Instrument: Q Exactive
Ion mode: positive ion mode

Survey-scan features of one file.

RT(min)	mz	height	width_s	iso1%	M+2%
14.11	175.125	4.3e5	17	-	-
14.11	175.112	4.0e5	23	-	-
14.11	175.180	1.9e5	23	-	-
14.11	175.057	1.8e5	29	-	-
14.11	185.119	1.2e5	23	16	-
14.11	138.105	1.1e5	21	-	-
14.11	386.206	1.0e5	23	-	-
14.11	452.322	4.8e4	18	-	-
14.13	175.179	1.5e5	12	-	-
14.13	229.091	8.9e4	21	-	-
14.13	253.096	8.4e4	26	-	-
14.13	371.212	7.9e4	18	-	-
14.13	381.220	6.3e4	11	-	-
14.13	185.059	5.8e4	15	-	-
14.13	359.239	5.4e4	18	-	-
14.13	87.079	4.4e4	29	-	-
14.13	152.047	4.1e4	420	-	-
14.16	177.123	2.2e5	26	-	-
14.16	579.971	9.0e4	26	35	29
14.16	179.090	7.2e4	21	-	-
14.16	175.183	6.4e4	20	-	-
14.16	185.061	6.0e4	26	-	-
14.16	710.076	5.7e4	24	-	-
14.16	237.081	5.7e4	23	-	-
14.16	710.221	5.2e4	6	-	-
14.16	248.123	4.9e4	26	-	-
14.16	235.056	4.8e4	26	-	-
14.16	712.362	4.4e4	18	-	-
14.19	175.127	4.4e5	26	-	-
14.19	116.071	1.5e5	35	-	-
14.19	167.104	1.0e5	28	-	-
14.19	349.230	6.6e4	14	-	-
14.19	73.063	5.7e4	20	-	-
14.19	141.066	4.3e4	45	-	-
14.19	124.041	4.0e4	21	-	-
14.21	207.109	2.6e5	21	-	-
14.21	175.129	1.5e5	26	-	-
14.21	187.131	1.1e5	23	-	-
14.21	185.119	1.0e5	23	19	-
14.21	238.115	9.4e4	26	-	-
14.21	175.134	6.8e4	20	-	-
14.21	175.095	6.7e4	20	-	-
14.21	175.145	6.5e4	21	-	-
14.21	185.196	5.2e4	12	-	-
14.21	185.139	5.2e4	29	-	-
14.21	97.991	4.5e4	296	-	-
14.21	175.364	4.4e4	23	-	-
14.24	219.083	2.4e5	23	-	-
14.24	714.810	1.1e5	9	-	-
14.24	781.062	5.6e4	14	-	-
14.24	241.064	4.2e4	21	-	-
14.29	218.186	2.6e5	77	-	-
14.29	129.139	2.2e5	144	-	-
14.29	709.934	6.8e4	17	-	-
14.34	136.062	3.5e5	112	-	-
14.39	175.113	1.6e5	8	-	-
14.42	142.948	5.7e4	196	-	-
14.42	580.955	4.8e4	15	-	-
14.44	558.987	4.8e4	14	-	-
14.49	349.040	1.3e5	20	-	-
14.52	366.066	2.0e5	20	17	-
14.52	371.022	1.4e5	19	14	-
14.52	218.988	4.9e4	33	-	-
14.57	191.128	1.7e5	596	-	-
14.68	428.036	5.6e4	19	-	-
14.68	722.982	4.4e4	26	36	-
14.83	539.993	2.5e5	43	12	-
14.83	602.989	1.1e5	40	-	-
14.83	583.941	5.7e4	42	29	-
14.86	561.961	8.9e4	36	26	-
14.93	228.196	2.3e5	509	-	-
15.24	250.988	5.6e4	391	-	-
15.35	322.910	4.0e4	210	-	-
15.40	134.056	2.9e5	17	-	-
15.50	116.046	3.6e5	48	4	-
15.50	134.056	3.2e5	33	-	-
15.61	257.933	8.3e4	17	-	-
15.66	125.038	4.7e4	296	-	-
15.69	709.934	5.3e4	20	-	-
15.71	163.133	5.7e4	501	-	-
15.81	83.060	1.5e5	152	-	-
15.84	244.191	8.8e4	496	15	-
15.84	166.065	5.3e4	237	-	-
15.87	128.954	3.0e5	105	-	-
15.87	172.133	2.0e5	451	13	-
15.87	710.077	5.5e4	9	-	-
15.89	89.107	1.8e5	90	-	-
15.92	163.072	1.7e5	165	-	-
15.94	164.067	3.0e5	384	-	-
15.94	276.195	1.9e5	451	-	-
16.05	128.954	3.2e5	17	-	-
16.25	241.154	4.5e4	466	-	-
16.31	128.954	3.1e5	20	-	-
16.38	104.071	1.4e5	26	-	-
16.51	176.103	8.5e4	36	-	-
16.51	277.199	4.5e4	411	-	-
16.69	180.045	4.6e4	225	-	-
16.75	82.014	4.7e4	333	-	-
16.77	146.981	3.1e5	104	-	-
16.88	129.139	1.6e5	51	-	-
